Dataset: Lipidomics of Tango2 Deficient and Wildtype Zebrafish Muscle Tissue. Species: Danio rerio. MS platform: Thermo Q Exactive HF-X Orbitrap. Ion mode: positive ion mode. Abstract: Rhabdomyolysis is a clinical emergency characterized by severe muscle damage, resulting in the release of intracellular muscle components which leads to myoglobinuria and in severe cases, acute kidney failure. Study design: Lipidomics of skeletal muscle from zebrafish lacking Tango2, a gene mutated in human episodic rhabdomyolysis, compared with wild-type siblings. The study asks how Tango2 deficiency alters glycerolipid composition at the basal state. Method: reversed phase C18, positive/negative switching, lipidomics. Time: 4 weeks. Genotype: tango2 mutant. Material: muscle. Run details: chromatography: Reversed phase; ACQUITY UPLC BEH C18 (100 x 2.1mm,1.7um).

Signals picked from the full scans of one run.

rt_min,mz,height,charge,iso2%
3.36,289.289,7.1e5,-,-
3.38,360.362,5.9e6,1,-
3.38,403.284,1.7e6,-,-
3.38,429.318,1.1e6,-,-
3.38,1868.506,9.5e5,-,-
3.38,251.200,6.1e5,-,-
3.41,994.630,5.1e6,1,-
3.41,307.300,2.3e6,-,-
3.41,1577.428,2.2e6,-,-
3.41,407.336,1.2e6,-,-
3.41,390.277,1.2e6,-,-
3.41,1208.332,9.6e5,-,-
3.41,455.333,8.5e5,-,-
3.41,490.818,7.6e5,-,-
3.43,696.382,7.8e6,-,-
3.43,724.408,3.1e6,1,-
3.43,1010.602,2.5e6,1,-
3.43,1606.755,2.1e6,-,-
3.43,424.363,1.3e6,-,-
3.43,1610.784,1.1e6,2,-
3.43,397.081,9.0e5,-,-
3.43,1579.425,7.5e5,-,-
3.43,304.300,5.8e5,-,-
3.45,972.481,9.3e6,2,-
3.45,682.364,8.7e6,1,13
3.45,695.359,7.7e6,-,-
3.45,1926.929,5.1e6,1,69
3.45,736.408,3.9e6,1,-
3.45,363.330,3.1e6,-,-
3.45,668.349,2.9e6,-,-
3.45,469.118,2.7e6,-,-
3.45,974.956,2.5e6,2,-
3.45,1294.113,2.5e6,-,-
3.45,1278.611,2.3e6,-,-
3.45,710.394,2.1e6,-,-
3.45,641.298,1.8e6,-,-
3.45,961.463,1.7e6,2,-
3.45,1293.111,1.6e6,-,-
3.45,643.313,1.6e6,-,-
3.45,1430.389,1.4e6,-,-
3.45,772.359,1.1e6,-,-
3.45,453.143,1.0e6,-,-
3.45,363.311,1.0e6,-,-
3.45,832.241,9.5e5,-,-
3.45,909.260,7.7e5,-,-
3.47,337.024,9.5e6,1,-
3.47,1915.912,9.1e6,1,64
3.47,684.339,8.2e6,1,-
3.47,1931.886,7.0e6,1,69
3.47,738.425,6.3e6,1,-
3.47,1311.561,5.3e6,1,41
3.47,1291.133,5.1e6,1,-
3.47,678.334,4.0e6,1,-
3.47,969.450,3.0e6,2,-
3.47,218.884,2.5e6,-,-
3.47,703.372,2.4e6,1,-
3.47,977.438,2.3e6,2,-
3.47,218.877,2.0e6,-,-
3.47,1296.088,2.0e6,1,-
3.47,1332.669,1.6e6,-,-
3.47,1287.600,1.6e6,2,-
3.47,768.400,1.5e6,-,-
3.47,1608.779,1.5e6,2,-
3.47,1614.237,1.5e6,-,-
3.47,680.349,1.3e6,-,-
3.47,1607.256,1.2e6,-,-
3.47,1318.660,9.2e5,1,-
3.50,681.344,4.8e6,-,-
3.50,449.149,2.8e6,-,-
3.50,1123.651,2.4e6,1,-
3.50,385.293,1.4e6,-,-
3.50,1187.682,1.1e6,-,-
3.50,1171.709,1.0e6,-,-
3.50,273.121,6.7e5,-,-
3.50,339.289,6.3e5,-,-
3.52,535.408,6.1e6,1,-
3.52,492.307,4.2e6,1,-
3.52,1057.792,3.2e6,1,-
3.52,567.354,3.0e6,1,-
3.52,476.334,2.0e6,-,-
3.52,527.388,1.9e6,-,-
3.52,1356.371,1.0e6,-,-
3.52,524.361,1.0e6,-,-
3.52,450.318,9.2e5,-,-
3.52,345.327,6.9e5,-,-
3.54,548.372,9.1e5,-,-
3.54,556.441,6.4e5,-,-
3.59,1943.526,4.7e5,-,-
3.61,493.361,1.2e6,-,-
3.61,360.311,5.6e5,-,-
3.66,590.381,1.6e6,-,-
3.68,509.335,3.7e6,1,-
3.68,466.293,1.2e6,1,-
3.68,973.699,1.1e6,1,-
3.68,531.317,1.0e6,1,-
3.68,904.694,6.8e5,1,-
3.68,525.306,5.2e5,-,-
3.71,486.346,2.2e6,-,-
3.71,315.339,1.9e6,-,-
3.71,469.342,1.6e6,1,-
3.71,515.343,6.4e5,-,-
3.71,543.273,5.5e5,-,-
3.78,454.330,2.4e6,-,-
3.78,512.416,5.3e5,-,-
3.80,480.346,8.0e5,1,-
3.80,329.157,4.9e5,-,-
3.85,510.356,3.4e6,1,-
3.85,201.196,6.0e5,-,-
3.85,565.249,4.7e5,-,-
3.88,651.321,6.3e5,1,-
3.88,421.368,4.6e5,-,-
3.90,962.737,6.4e5,1,-
3.92,309.327,9.2e6,1,-
3.95,338.342,1.5e6,1,-
3.97,482.361,1.3e6,1,-
4.00,643.293,1.2e6,1,-
4.07,804.605,4.6e5,-,-
4.09,312.363,6.6e6,1,-
4.12,1020.779,8.3e5,1,-
4.12,760.581,6.6e5,1,-
4.17,358.368,5.5e5,-,-
4.17,238.217,4.7e5,-,-
4.19,716.553,7.3e5,1,-
4.19,443.421,5.2e5,-,-
4.22,650.440,7.4e5,1,-
4.26,319.300,3.0e6,1,-
4.26,619.503,1.4e6,1,-
4.26,672.526,9.0e5,1,-
4.26,392.293,6.6e5,1,-
4.26,603.529,6.2e5,1,-
4.26,403.387,4.9e5,-,-
4.29,337.311,7.6e5,1,-
4.29,246.204,6.5e5,-,-
4.29,285.221,5.1e5,-,-
4.31,376.319,6.6e6,1,-
4.31,336.326,6.5e6,1,-
4.31,354.337,6.2e6,1,3
4.31,212.201,9.2e5,-,-
4.31,395.364,8.3e5,1,-
4.31,364.358,5.1e5,-,-
4.31,355.321,5.0e5,-,-
4.34,1008.433,4.3e6,1,25
4.34,360.345,4.3e6,1,-
4.34,301.289,6.6e5,-,-
4.36,369.384,2.3e6,1,-
4.36,428.374,1.9e6,1,-
4.36,628.499,1.1e6,1,-
4.36,380.352,5.0e5,-,-
4.39,1078.821,8.2e5,1,-
4.39,843.585,6.1e5,-,-
4.39,298.347,5.0e5,-,-
4.41,821.572,5.9e5,2,-
4.41,394.330,5.7e5,-,-
4.43,584.473,1.1e6,1,-
4.46,340.321,2.8e6,1,-
4.46,283.263,1.7e6,1,-
4.46,533.280,1.5e6,1,-
4.46,799.559,9.1e5,2,-
4.48,738.343,5.7e6,1,13
4.48,759.272,8.4e5,1,-
4.48,300.290,6.8e5,-,-
4.48,743.299,6.7e5,1,-
4.48,722.484,6.6e5,-,-
4.48,627.275,6.1e5,1,-
4.50,430.389,4.8e6,1,-
4.50,311.295,1.9e6,1,-
4.50,777.545,1.3e6,2,-
4.50,424.415,7.6e5,-,-
4.50,451.227,6.9e5,-,-
4.50,400.379,6.5e5,-,-
4.53,823.321,4.9e6,1,18
4.53,822.342,4.8e6,-,-
4.53,540.447,1.1e6,1,-
4.53,1192.674,1.1e6,1,-
4.53,405.373,7.2e5,-,-
4.53,860.363,6.0e5,-,-
4.55,821.344,5.1e6,-,-
4.55,836.343,3.4e6,1,24
4.55,807.329,1.6e6,1,-
4.55,755.532,1.5e6,2,-
4.55,874.334,1.1e6,1,-
4.55,385.379,6.6e5,-,-
4.55,803.251,6.1e5,-,-
4.55,489.182,5.6e5,-,-
4.58,324.326,3.0e6,1,-
4.58,468.254,1.8e6,1,-
4.58,1230.538,1.6e6,1,40
4.58,427.390,6.4e5,-,-
4.60,733.519,1.6e6,2,-
4.60,457.330,6.3e5,-,-
4.62,1136.863,1.1e6,1,-
4.62,496.421,1.0e6,-,-
4.62,218.874,5.6e5,-,-
4.62,678.457,5.4e5,-,-
4.62,424.488,4.6e5,-,-
4.65,388.394,2.2e6,1,-
4.65,711.506,2.0e6,2,-
4.65,1404.978,6.7e5,1,-
4.65,446.404,5.2e5,-,-
4.67,493.131,9.3e5,-,-
4.67,1360.953,7.2e5,1,-
4.69,689.493,2.1e6,2,-
4.69,535.271,7.5e5,-,-
4.69,452.395,6.3e5,-,-
4.72,988.464,2.2e6,-,-
4.72,1286.657,1.5e6,1,36
4.72,971.462,8.6e5,1,-
4.72,465.207,5.3e5,-,-
4.72,961.475,4.8e5,-,-
4.74,779.286,5.8e6,-,-
4.74,763.291,5.7e6,1,17
4.74,990.478,5.0e6,1,20
4.74,801.247,3.6e6,1,-
4.74,864.411,2.8e6,1,-
4.74,1006.474,2.5e6,1,24
4.74,667.479,2.4e6,2,-
4.74,989.469,2.3e6,-,-
4.74,785.272,1.6e6,1,-
4.74,719.301,1.5e6,1,-
4.74,850.396,1.4e6,1,-
4.74,1316.926,1.2e6,1,-
4.74,845.344,1.2e6,1,-
4.74,1124.610,9.6e5,1,37
4.74,859.360,9.1e5,-,-
4.74,839.345,8.5e5,-,-
4.74,735.296,8.1e5,-,-
4.74,1170.594,7.8e5,1,-
4.74,808.342,7.6e5,-,-
4.74,1399.593,6.2e5,1,-
4.74,585.228,5.9e5,-,-
4.74,659.324,5.7e5,-,-
4.74,549.228,5.3e5,-,-
4.74,625.259,5.0e5,-,-
4.76,637.342,6.3e6,1,7
4.79,645.466,2.5e6,2,-
4.79,1272.900,1.8e6,1,25
4.79,333.279,6.3e5,-,-
4.79,654.369,4.7e5,-,-
4.79,417.371,4.6e5,-,-
4.81,777.655,9.4e6,1,13
4.81,250.178,8.6e6,1,-
4.81,406.293,4.6e6,1,-
4.81,424.282,4.4e6,1,8
4.81,459.266,4.1e6,1,-
4.81,346.329,3.9e6,1,-
4.81,793.628,2.8e6,1,15
4.81,550.387,2.2e6,1,-
4.81,487.375,2.0e6,1,-
4.81,403.204,1.9e6,1,-
4.81,1228.874,1.9e6,1,26
4.81,232.188,1.8e6,-,-
4.81,444.380,1.4e6,-,-
4.81,422.267,8.5e5,-,-
4.81,1195.908,7.1e5,1,-
4.81,291.078,5.9e5,-,-
4.81,487.448,5.7e5,-,-
4.81,270.279,5.3e5,-,-
4.81,1006.720,5.2e5,-,-
4.81,774.595,5.2e5,-,-
4.81,475.377,4.9e5,-,-
4.83,408.309,8.5e6,1,4
4.83,227.212,8.4e6,1,-
4.83,209.154,7.9e6,1,-
4.83,211.169,7.7e6,1,-
4.83,362.304,5.7e6,-,-
4.83,266.173,5.6e6,1,-
4.83,271.227,5.3e6,1,-
4.83,368.316,3.1e6,1,-
4.83,233.203,2.5e6,-,-
4.83,208.170,2.5e6,-,-
4.83,623.453,2.1e6,2,-
4.83,270.243,1.8e6,-,-
4.83,390.319,1.4e6,1,-
4.83,392.335,1.3e6,1,-
4.83,350.305,1.1e6,-,-
4.83,229.180,9.8e5,-,-
4.83,249.198,9.2e5,-,-
4.83,1022.626,7.3e5,1,-
4.83,218.879,7.0e5,-,-
4.83,430.364,7.0e5,-,-
4.83,318.334,6.9e5,-,-
4.83,347.141,5.9e5,-,-
4.85,206.209,9.4e5,-,-
4.88,1184.847,2.1e6,1,28
4.88,601.440,1.9e6,2,-
4.88,1194.904,1.1e6,-,-
4.88,730.568,5.7e5,-,-
4.90,386.326,8.6e5,-,-
4.92,370.352,3.6e6,1,-
4.92,429.311,1.1e6,1,-
4.92,686.543,6.2e5,-,-
4.92,659.289,5.5e5,-,-
4.95,1140.821,2.2e6,1,26
4.95,579.427,1.5e6,2,-
4.95,482.325,8.7e5,-,-
4.97,262.236,1.2e6,1,-
4.97,278.230,5.1e5,-,-
4.99,1096.795,2.8e6,1,17
4.99,256.227,1.8e6,1,-
4.99,557.414,1.4e6,2,-
4.99,363.307,1.4e6,-,-
4.99,425.326,1.1e6,-,-
4.99,272.222,6.7e5,-,-
4.99,254.212,6.2e5,-,-
4.99,642.515,5.9e5,-,-
4.99,237.185,5.4e5,-,-
5.02,653.337,2.0e6,1,-
5.02,218.875,6.5e5,-,-
5.04,512.395,5.2e5,-,-
5.06,1052.768,2.5e6,1,21
5.06,1252.947,9.4e5,1,27
5.06,535.400,8.3e5,2,-
5.06,665.397,5.7e5,-,-
5.11,1008.742,2.7e6,1,20
5.11,738.343,1.2e6,1,-
5.13,204.194,5.1e6,1,-
5.13,340.321,9.1e5,-,-
5.13,598.488,6.2e5,-,-
5.13,513.387,6.0e5,-,-
5.13,268.979,4.7e5,-,-
5.16,793.629,3.9e6,1,12
5.16,459.380,2.1e6,1,-
5.16,287.222,1.9e6,1,-
5.16,445.400,1.8e6,-,-
5.16,227.164,1.3e6,-,-
5.16,431.385,1.1e6,1,-
5.16,245.175,1.0e6,-,-
5.16,776.654,9.7e5,-,-
5.16,751.410,9.2e5,-,-
5.16,485.432,6.7e5,1,-
5.16,218.880,5.5e5,-,-
5.16,473.433,4.8e5,-,-
5.18,964.715,2.8e6,1,23
5.18,473.282,1.0e6,1,-
5.18,446.126,5.3e5,-,-
5.18,491.374,5.0e5,-,-
5.20,568.428,1.3e6,1,-
5.20,651.358,5.9e5,-,-
5.20,503.408,4.7e5,-,-
5.20,860.566,4.6e5,2,-
5.23,554.463,5.5e5,-,-
5.25,920.690,2.6e6,1,18
5.28,838.559,4.9e5,-,-
5.32,876.663,2.3e6,1,15
5.32,664.511,7.2e5,2,-
5.32,1310.990,5.7e5,1,-
5.35,334.311,4.4e6,1,-
5.35,317.284,2.1e6,1,-
5.35,510.437,5.1e5,-,-
5.37,739.573,4.6e5,1,-
5.40,701.620,7.6e6,1,21
5.40,384.326,2.6e6,1,-
5.40,723.601,2.4e6,1,13
5.40,832.637,2.3e6,1,16
5.40,683.609,2.2e6,1,15
5.40,437.375,8.6e5,-,-
5.40,510.393,6.5e5,-,-
5.40,635.492,5.6e5,-,-
5.40,794.531,5.2e5,-,-
5.42,665.599,7.8e6,1,14
5.42,645.630,3.0e6,1,12
5.42,707.628,1.3e6,1,-
5.42,477.311,8.0e5,-,-
5.42,687.659,7.0e5,1,-
5.42,872.582,6.9e5,1,-
5.42,759.673,6.6e5,1,-
5.44,681.651,4.3e6,1,11
5.44,788.610,2.3e6,1,-
5.44,663.640,1.3e6,1,-
5.44,681.596,1.1e6,-,-
5.44,772.514,5.6e5,2,-
5.44,457.287,5.5e5,-,-
5.47,699.604,7.9e5,1,-
5.47,858.653,5.1e5,-,-
5.52,693.531,6.8e5,2,-
5.52,682.599,5.9e5,-,-
5.52,750.500,4.7e5,2,-
5.54,744.584,1.9e6,1,-
5.54,814.627,5.2e5,1,-
5.54,902.129,5.0e5,-,-
5.57,324.207,3.1e6,1,-
5.57,879.614,7.2e5,2,-
5.57,884.580,5.6e5,1,-
5.59,857.602,7.8e5,2,-
5.61,1262.529,4.4e6,1,42
5.61,700.558,1.2e6,1,-
5.64,835.588,1.0e6,2,-
5.64,770.600,5.0e5,1,-
5.66,395.389,6.1e5,-,-
5.69,813.575,1.5e6,2,-
5.69,656.531,1.3e6,1,-
5.69,595.505,1.1e6,1,-
5.69,722.553,5.7e5,2,-
5.71,649.403,8.3e5,1,-
5.74,791.562,1.6e6,2,-
5.79,769.548,2.3e6,2,-
5.79,358.368,5.0e5,-,-
5.79,1020.607,4.7e5,-,-
5.81,612.504,8.9e5,1,-
5.83,665.397,2.7e6,1,-
